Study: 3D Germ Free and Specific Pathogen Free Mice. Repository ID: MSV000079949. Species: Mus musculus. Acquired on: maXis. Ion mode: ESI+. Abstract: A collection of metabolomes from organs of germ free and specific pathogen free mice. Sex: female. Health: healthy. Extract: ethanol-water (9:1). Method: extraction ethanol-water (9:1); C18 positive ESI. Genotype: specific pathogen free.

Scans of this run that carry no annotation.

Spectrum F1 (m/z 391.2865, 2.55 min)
82.945  10
117.033  12
136.955  10
146.924  12
149.024  100
150.025  31
162.961  9
163.006  10
164.925  10
183.016  10
193.065  13
222.946  11
260.884  9
276.960  10
309.189  10
314.204  9
339.236  9
355.196  9

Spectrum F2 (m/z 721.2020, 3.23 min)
106.064  15
182.022  21
196.035  35
213.067  15
218.889  14
267.038  16
290.998  17
350.124  16
356.065  14
372.099  100
372.170  15
373.113  20
398.458  16
410.089  16
429.940  14
440.035  16
453.535  15
550.126  14

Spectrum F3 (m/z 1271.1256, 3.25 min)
56.917  7
160.042  13
174.055  9
211.072  7
223.801  7
258.865  7
261.109  7
349.134  7
350.116  100
350.182  8
351.118  12
352.113  10
442.219  8
676.684  9
741.614  6
922.006  21
922.021  10
923.047  11

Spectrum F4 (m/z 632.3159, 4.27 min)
104.107  22
124.938  11
124.992  14
159.126  11
184.074  100
185.073  15
222.097  15
258.120  14
322.174  11
333.178  12
395.073  11
425.188  11
427.137  11
465.191  11
478.064  12
574.547  17
614.301  11
632.313  25

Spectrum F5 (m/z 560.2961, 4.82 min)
104.109  24
111.085  14
129.053  14
184.072  100
185.135  21
221.064  11
221.135  11
255.092  13
257.035  11
281.030  12
300.949  12
404.824  12
405.208  12
443.088  13
445.221  11
459.106  11
493.199  12
504.177  11

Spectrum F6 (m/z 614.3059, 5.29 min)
86.094  12
104.107  23
161.987  12
166.068  12
169.092  13
170.896  13
184.072  100
199.139  11
233.163  16
255.089  13
285.987  11
290.967  12
294.064  12
298.152  13
313.158  12
464.934  12
557.175  12
614.310  24

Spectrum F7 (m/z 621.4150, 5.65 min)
98.982  77
99.077  69
101.024  64
197.138  64
226.123  60
238.027  73
257.198  67
274.820  71
297.227  58
306.262  59
341.241  63
351.176  74
359.260  100
373.233  80
513.130  58
524.180  64
532.125  83
619.332  73

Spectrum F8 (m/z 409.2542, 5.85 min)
93.075  14
131.088  16
137.997  16
145.067  15
154.936  14
161.090  14
189.168  13
192.980  17
196.879  14
223.991  15
237.161  17
240.098  14
295.160  12
303.188  12
317.255  16
333.250  12
353.190  13
409.253  100

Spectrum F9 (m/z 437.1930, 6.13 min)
135.075  14
162.973  13
167.066  14
169.050  13
169.097  13
184.074  15
218.116  13
223.064  13
264.266  13
281.130  13
303.112  15
305.112  14
320.197  13
337.225  14
351.131  16
362.149  12
435.257  15
437.188  100

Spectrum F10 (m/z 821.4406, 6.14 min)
241.030  14
272.899  14
319.149  13
327.671  12
337.280  12
358.195  14
371.158  12
393.305  12
393.336  13
407.234  30
408.246  13
437.190  100
438.201  25
438.435  16
439.205  15
538.177  12
712.993  14
819.418  18

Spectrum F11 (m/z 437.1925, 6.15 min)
95.082  8
101.959  8
125.007  7
129.071  7
135.079  7
152.982  8
184.071  13
198.024  8
229.053  9
259.102  7
264.265  9
269.106  6
278.868  7
303.121  10
364.305  7
367.041  6
380.286  6
437.193  100

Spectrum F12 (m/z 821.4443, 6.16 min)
120.087  12
131.082  12
203.063  11
322.071  14
368.181  12
395.836  12
407.239  16
410.262  11
411.168  17
421.164  11
433.070  13
436.136  17
437.193  100
438.197  16
438.277  14
559.303  12
635.842  12
778.898  12

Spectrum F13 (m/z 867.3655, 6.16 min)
131.076  7
163.072  8
184.070  14
185.168  7
214.016  9
273.145  7
308.092  8
375.002  7
375.210  7
437.192  9
438.197  13
453.166  100
453.264  8
454.171  50
455.174  23
456.180  9
543.201  7
596.252  8

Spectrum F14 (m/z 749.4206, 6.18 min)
119.089  8
184.070  11
259.108  7
303.257  7
333.210  7
335.347  8
336.123  9
378.671  9
437.194  100
438.198  29
439.200  11
440.212  8
440.932  7
502.264  7
544.211  7
628.136  7
640.975  7
649.403  7

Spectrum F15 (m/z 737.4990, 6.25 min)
57.064  10
95.082  12
103.052  10
104.106  10
194.155  9
195.064  11
195.993  9
238.192  11
342.127  10
343.116  12
351.203  15
359.200  12
369.204  25
383.226  11
417.257  12
429.037  10
437.190  15
737.498  100

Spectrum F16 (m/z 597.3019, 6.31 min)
109.104  17
123.114  9
147.116  12
161.134  10
163.140  9
164.920  9
178.101  13
245.236  9
263.237  9
266.004  9
330.914  9
337.273  100
337.331  16
338.276  31
339.277  9
340.280  9
454.729  9
478.347  11

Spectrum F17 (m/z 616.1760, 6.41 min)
90.973  14
92.862  13
104.110  13
109.093  13
155.082  12
184.069  21
232.093  14
276.051  13
283.014  21
337.272  32
338.275  20
348.124  13
370.129  13
439.241  13
439.318  18
557.160  18
614.174  20
616.184  100

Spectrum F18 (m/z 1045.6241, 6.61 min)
104.106  26
178.151  9
184.069  15
270.840  10
429.705  9
520.339  100
521.341  29
522.341  13
526.290  8
542.314  13
542.451  8
544.347  8
545.342  11
568.340  22
569.340  11
575.801  9
590.323  17
606.283  8

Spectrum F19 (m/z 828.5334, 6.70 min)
104.109  9
125.003  5
184.070  18
216.083  5
305.237  5
311.748  6
322.988  5
394.200  5
443.306  5
459.246  20
460.249  12
460.308  5
462.387  6
518.318  100
519.327  33
520.325  7
530.324  9
627.807  6

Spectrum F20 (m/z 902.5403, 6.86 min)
93.069  9
104.106  13
184.072  100
185.074  10
227.755  9
295.224  8
371.219  8
485.278  14
496.326  10
497.344  9
518.317  17
534.293  8
544.339  25
866.526  11
884.515  21
886.525  9
900.517  13
902.536  23

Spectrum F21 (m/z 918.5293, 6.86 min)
104.105  8
184.075  100
349.236  10
459.239  10
496.344  8
518.320  9
519.310  12
544.338  14
567.237  7
625.010  7
651.414  7
774.526  8
880.510  7
898.435  8
900.527  14
901.507  12
902.531  13
916.528  30

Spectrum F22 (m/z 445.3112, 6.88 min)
104.106  12
125.003  11
140.069  11
143.080  11
156.054  14
165.019  15
165.127  13
184.069  18
184.104  12
233.184  13
266.053  12
312.124  11
312.971  11
327.049  14
340.320  11
349.196  13
353.130  11
445.312  100

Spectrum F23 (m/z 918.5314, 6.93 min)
104.109  9
167.938  8
184.074  100
184.102  15
185.069  12
385.284  8
438.295  13
463.341  12
480.302  14
502.302  9
520.278  8
602.337  14
621.349  9
884.515  8
898.492  9
900.516  10
916.515  21
918.524  26

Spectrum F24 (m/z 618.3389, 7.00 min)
86.103  13
104.103  12
146.980  25
171.898  13
184.073  83
185.072  34
301.214  19
313.274  16
319.221  100
320.223  28
321.235  16
345.270  12
435.271  66
441.243  13
442.223  13
545.511  13
559.263  31
618.332  20

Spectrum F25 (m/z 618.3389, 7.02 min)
50.950  10
146.980  10
184.071  100
288.200  10
319.222  31
320.234  14
321.241  9
322.276  19
323.215  12
435.276  25
436.268  12
437.276  9
441.238  10
478.324  13
479.340  12
559.254  24
560.287  9
616.170  11

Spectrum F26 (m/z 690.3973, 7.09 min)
81.066  9
131.010  11
143.087  9
181.087  9
184.072  100
185.076  17
206.931  10
313.288  9
339.285  11
349.233  25
367.228  9
507.330  59
508.329  9
631.324  37
632.332  11
674.382  10
688.422  9
690.396  35

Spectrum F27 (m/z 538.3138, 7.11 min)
85.027  22
109.099  28
112.116  19
124.018  17
175.056  53
176.080  17
195.003  23
212.116  17
237.021  24
239.244  28
242.281  25
255.027  25
266.282  80
267.288  24
364.261  100
365.263  33
397.294  74
398.298  24

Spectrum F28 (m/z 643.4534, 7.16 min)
89.922  3
105.110  3
111.047  3
124.998  5
184.072  38
186.076  3
199.070  5
242.285  6
317.208  100
318.211  17
319.217  5
320.211  5
326.086  3
342.310  3
349.234  66
350.233  32
350.323  3
351.229  3

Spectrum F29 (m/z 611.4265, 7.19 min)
81.035  7
89.063  7
95.080  7
124.078  8
184.072  34
197.081  15
198.836  7
315.992  9
317.207  100
317.825  7
318.214  28
319.217  11
339.195  7
349.236  11
361.162  8
419.306  9
445.040  7
450.741  8

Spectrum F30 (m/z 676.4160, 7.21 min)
125.001  4
184.072  50
185.072  7
317.218  4
349.234  100
350.238  19
351.242  4
381.175  3
615.331  3
676.419  5

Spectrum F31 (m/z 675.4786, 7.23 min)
119.083  3
184.072  73
185.072  5
348.658  3
349.234  100
350.235  30
351.233  8

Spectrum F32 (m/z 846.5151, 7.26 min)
104.108  13
146.070  7
184.073  100
185.076  16
185.111  8
322.110  7
335.167  8
364.283  8
437.321  7
532.283  8
617.376  7
685.463  8
736.436  7
826.540  7
828.479  7
828.547  7
829.506  8
844.480  11

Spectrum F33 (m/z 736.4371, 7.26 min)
86.094  7
95.086  9
125.007  9
175.908  8
184.073  100
185.078  11
185.991  8
274.036  7
305.109  8
349.232  9
365.193  7
409.192  17
417.263  11
439.244  13
529.277  7
593.395  7
734.425  9
736.444  29

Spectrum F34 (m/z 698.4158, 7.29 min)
86.097  9
104.106  9
125.002  10
151.147  9
155.015  11
184.073  100
184.117  9
185.083  13
341.295  18
373.225  17
438.311  8
471.296  11
486.210  9
515.331  13
605.462  8
639.331  10
643.308  9
698.411  10

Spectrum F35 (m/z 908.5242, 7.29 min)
104.107  27
167.097  19
184.074  100
185.078  29
185.119  23
186.074  23
341.305  22
465.252  22
849.440  25
850.459  23
851.474  28
852.494  25
892.527  20
904.481  26
904.542  36
905.575  21
906.510  27
908.532  42

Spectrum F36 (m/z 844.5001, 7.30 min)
136.084  9
184.073  100
185.078  8
230.117  7
313.262  15
341.311  9
478.339  9
506.362  8
540.176  8
667.418  9
735.445  7
824.471  7
826.480  9
826.537  8
827.493  9
828.485  8
842.493  9
844.506  20

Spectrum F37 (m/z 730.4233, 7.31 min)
146.984  8
162.056  9
163.072  8
184.072  100
275.124  9
349.230  9
357.162  8
439.239  15
478.339  9
547.360  9
548.358  12
589.433  8
669.315  8
671.355  22
672.342  8
710.363  9
714.438  11
730.423  30

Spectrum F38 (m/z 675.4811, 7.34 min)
80.973  3
151.072  5
184.073  46
249.150  3
308.280  3
347.223  4
349.234  100
350.236  27
351.234  3
433.720  3
491.345  5
535.359  6

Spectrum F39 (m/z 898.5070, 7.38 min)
121.109  5
133.100  6
184.072  100
185.073  10
578.437  7
580.370  6
682.352  5
733.908  6
792.477  6
848.492  5
870.509  5
879.559  6
880.513  11
882.499  13
884.513  10
894.540  7
895.557  9
896.553  9

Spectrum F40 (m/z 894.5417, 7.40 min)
86.103  8
121.069  7
125.002  7
184.071  100
185.073  20
191.112  6
447.278  7
466.152  7
712.499  6
774.930  6
834.467  8
835.472  9
835.482  7
837.466  6
876.530  7
890.467  9
892.520  7
894.550  16

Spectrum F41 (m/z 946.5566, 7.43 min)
86.094  19
175.142  19
184.072  100
185.073  24
186.083  21
442.724  22
524.371  27
764.452  29
850.517  23
869.553  21
910.062  21
910.530  22
911.562  19
914.517  20
929.572  21
930.508  21
944.534  21
946.571  59

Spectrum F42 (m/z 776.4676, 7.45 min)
117.074  9
124.996  7
184.073  100
185.075  10
258.980  7
315.226  8
476.150  7
488.298  8
489.335  7
514.342  7
533.322  8
546.370  8
571.421  7
694.003  7
719.222  7
735.406  8
744.425  9
758.473  12

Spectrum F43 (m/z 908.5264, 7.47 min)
163.001  11
184.073  100
185.079  14
487.284  10
524.365  11
546.345  23
547.344  14
725.460  18
727.462  15
848.426  13
849.426  14
849.466  19
850.445  14
851.460  16
904.565  12
905.550  14
906.518  37
908.513  25

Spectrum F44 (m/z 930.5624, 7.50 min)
120.063  11
184.073  100
185.070  24
186.078  11
460.308  11
524.371  12
525.360  19
546.361  13
547.343  14
610.329  10
658.433  11
702.438  13
910.570  11
913.563  11
926.542  12
926.565  16
928.557  35
930.550  24

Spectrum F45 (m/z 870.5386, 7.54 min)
104.103  7
140.071  10
143.089  6
184.073  100
185.078  17
186.074  8
197.077  6
482.329  6
496.332  7
524.365  6
546.354  14
604.235  6
644.366  7
850.539  10
852.553  7
854.550  15
856.559  6
870.548  17

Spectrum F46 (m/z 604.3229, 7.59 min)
98.986  15
109.099  12
125.094  14
161.078  13
184.072  100
226.112  16
245.114  12
267.260  18
443.253  22
462.259  13
463.306  41
464.309  20
465.320  22
478.320  12
487.323  12
538.403  13
561.278  13
604.325  23

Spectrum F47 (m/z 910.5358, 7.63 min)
72.890  11
86.097  12
104.122  11
142.026  11
184.072  100
305.008  11
352.078  12
478.343  11
808.529  11
847.415  12
848.438  16
849.453  31
850.429  12
896.577  11
906.528  21
907.525  18
908.523  28
910.547  28

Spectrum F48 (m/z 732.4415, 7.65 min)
112.985  4
133.063  4
142.823  4
155.013  6
166.063  4
184.073  100
184.102  8
185.079  19
255.175  4
308.127  4
327.128  5
425.344  5
496.379  4
593.431  4
652.268  4
688.457  5
729.333  4
732.432  16

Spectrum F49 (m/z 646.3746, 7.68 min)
124.996  8
184.071  100
253.146  7
319.225  32
321.232  22
341.298  15
347.217  39
347.266  8
348.223  15
377.265  6
417.237  8
441.337  7
461.332  7
463.303  8
587.297  16
588.289  11
620.859  7
646.379  10

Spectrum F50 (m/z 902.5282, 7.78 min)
93.075  9
100.077  9
105.023  10
184.073  100
185.073  14
339.288  12
341.304  12
342.325  8
489.348  8
566.346  11
630.308  8
727.480  8
776.426  9
800.460  8
866.539  10
882.521  8
898.573  18
902.531  12

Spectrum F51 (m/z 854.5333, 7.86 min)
57.914  7
120.091  6
146.982  6
161.098  6
184.072  100
185.077  20
235.101  8
295.177  8
339.289  10
341.308  9
351.113  7
463.358  7
790.313  7
818.621  7
836.503  8
839.561  10
851.490  12
852.520  8

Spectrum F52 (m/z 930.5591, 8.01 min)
104.110  8
125.023  9
184.072  100
217.148  9
421.264  13
524.369  13
531.258  8
546.226  9
655.461  10
661.345  8
910.527  10
911.472  9
913.555  8
926.530  8
927.513  11
927.570  10
928.558  11
930.568  21

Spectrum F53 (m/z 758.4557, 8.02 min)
106.064  11
184.073  100
337.268  10
344.218  11
344.244  10
362.175  11
401.216  11
402.259  12
433.806  9
471.196  9
487.424  13
575.389  21
577.395  10
619.388  11
699.371  25
700.396  10
756.413  19
756.461  11

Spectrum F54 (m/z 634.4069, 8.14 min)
135.083  22
184.075  100
217.131  16
341.302  24
341.337  17
346.094  16
354.346  22
363.129  16
378.277  15
463.337  16
475.380  22
478.340  15
482.045  19
491.366  17
493.387  35
494.922  16
544.986  16
589.331  16

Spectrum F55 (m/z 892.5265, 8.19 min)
184.074  100
185.081  19
203.128  8
341.289  13
413.700  8
464.326  10
537.398  10
559.228  8
606.313  9
612.487  8
619.151  9
833.452  22
834.449  9
835.484  11
836.514  11
889.565  10
890.515  22
892.519  27

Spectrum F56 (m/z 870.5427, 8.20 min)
104.107  5
111.028  3
147.080  5
184.073  100
185.077  9
191.111  5
285.285  3
341.304  4
370.791  4
478.330  4
638.466  4
850.512  7
851.510  4
852.529  5
853.531  4
854.542  4
868.544  12
870.550  13

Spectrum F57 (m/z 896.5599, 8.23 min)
104.103  12
123.121  13
125.001  12
140.927  12
181.122  16
184.073  100
185.077  27
337.174  12
339.100  14
656.346  13
834.454  16
835.454  17
878.607  15
880.567  14
890.708  13
892.590  12
894.543  16
896.562  29

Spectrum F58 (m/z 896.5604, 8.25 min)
86.059  8
184.073  100
479.365  7
537.394  9
570.875  7
594.279  6
596.398  7
698.355  7
717.458  10
718.433  7
833.453  10
860.508  8
880.553  7
892.534  9
892.668  7
893.620  11
894.546  19
894.602  8

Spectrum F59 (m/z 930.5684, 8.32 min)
184.071  100
193.104  12
227.063  14
339.280  12
416.210  15
419.281  13
426.324  14
660.349  13
671.367  13
683.297  14
725.343  14
725.472  13
728.411  15
823.604  16
926.534  13
928.522  14
928.584  17
930.558  17

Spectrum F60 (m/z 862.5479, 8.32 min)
63.988  7
100.117  8
104.108  8
184.072  100
185.073  26
216.060  8
236.040  10
353.152  7
366.249  7
387.323  9
456.320  7
537.383  12
578.226  7
667.828  7
673.170  7
824.480  8
858.553  8
859.533  10

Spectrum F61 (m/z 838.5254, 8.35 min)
104.104  9
117.074  11
130.866  11
155.087  8
160.047  9
171.122  11
184.073  100
269.191  9
305.289  9
363.008  8
392.268  8
623.456  10
653.469  16
681.520  10
695.468  10
718.502  9
822.536  10
836.512  16

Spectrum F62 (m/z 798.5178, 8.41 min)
59.904  9
67.893  8
86.064  10
104.108  8
157.126  9
176.138  8
177.129  8
184.072  100
270.144  9
339.203  8
353.254  8
478.330  8
539.847  8
659.818  8
768.508  8
795.544  9
796.512  10
798.521  14

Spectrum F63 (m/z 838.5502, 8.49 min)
184.073  100
245.149  8
263.166  7
277.201  9
323.203  8
341.303  8
383.433  9
471.158  8
494.216  9
537.407  8
653.463  18
663.495  8
781.503  9
804.509  8
804.579  10
817.576  7
820.520  9
836.551  8

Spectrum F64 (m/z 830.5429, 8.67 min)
184.072  100
189.070  9
236.933  9
341.296  11
341.309  10
390.177  9
463.153  8
483.344  9
498.283  12
645.471  11
669.452  9
769.472  7
810.537  7
813.549  8
815.574  7
828.528  18
828.644  8
830.541  17

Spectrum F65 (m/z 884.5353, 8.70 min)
81.067  14
163.916  15
184.073  100
184.104  16
203.100  13
267.280  16
289.207  13
325.175  14
465.311  18
520.192  14
610.368  14
702.284  14
862.550  14
865.578  17
868.539  20
880.532  19
880.593  14
882.563  17

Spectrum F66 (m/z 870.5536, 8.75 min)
99.854  9
104.104  10
162.207  10
184.073  100
184.106  10
210.129  10
270.229  9
315.141  10
341.302  19
375.148  9
403.246  10
427.253  10
472.794  11
598.309  10
815.434  9
856.368  10
868.531  10
870.562  14

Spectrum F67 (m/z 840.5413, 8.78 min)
159.138  8
181.963  7
182.070  7
184.073  100
184.101  11
185.077  17
186.075  9
228.146  7
268.171  7
467.372  7
638.366  7
663.499  8
672.441  7
680.391  7
804.513  8
837.529  8
838.533  24
840.542  9

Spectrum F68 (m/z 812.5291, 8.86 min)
125.000  12
127.145  7
183.925  8
184.073  100
185.071  14
207.994  10
253.140  14
275.060  8
341.292  8
471.282  9
478.366  8
537.401  10
542.316  9
753.496  7
755.503  8
794.528  8
810.535  10
810.592  12

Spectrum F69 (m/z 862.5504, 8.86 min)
104.103  12
157.059  11
157.098  15
178.967  12
184.071  100
184.109  15
185.081  21
186.086  14
436.306  14
463.174  12
475.295  12
503.320  12
678.466  19
843.562  12
858.598  15
859.588  22
860.601  28
862.553  18

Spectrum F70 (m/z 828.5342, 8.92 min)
87.100  6
117.072  6
131.019  6
184.073  100
185.074  16
250.084  6
267.134  6
341.318  8
395.306  6
446.325  7
448.414  7
496.361  6
690.090  6
729.499  7
772.227  6
778.499  7
810.506  6
828.535  28

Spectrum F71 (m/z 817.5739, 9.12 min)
146.994  8
147.073  7
184.073  100
185.075  17
186.066  8
629.475  8
630.471  16
631.480  9
631.495  9
754.473  15
759.419  10
798.553  13
799.558  8
813.542  11
814.539  11
814.590  13
815.359  8
817.563  11

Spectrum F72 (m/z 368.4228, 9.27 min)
120.977  8
141.063  13
145.103  11
171.114  13
173.096  11
184.195  10
195.053  10
198.968  8
202.998  10
230.865  10
234.121  12
265.130  8
284.017  11
311.163  9
324.319  33
325.328  22
350.294  8
368.424  100

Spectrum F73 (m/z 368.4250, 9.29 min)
124.996  11
133.993  9
151.151  13
163.992  11
183.183  13
184.074  10
190.003  11
221.997  9
264.263  9
279.280  11
303.143  9
317.177  11
321.322  10
324.325  75
325.327  21
326.294  9
349.323  13
368.423  100

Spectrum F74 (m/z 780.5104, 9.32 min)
86.099  11
90.067  10
98.887  10
145.110  11
147.080  9
163.074  11
175.144  9
184.073  100
259.018  9
279.267  10
296.982  10
341.292  9
466.334  10
508.964  10
556.405  10
611.502  9
764.510  9
780.510  19
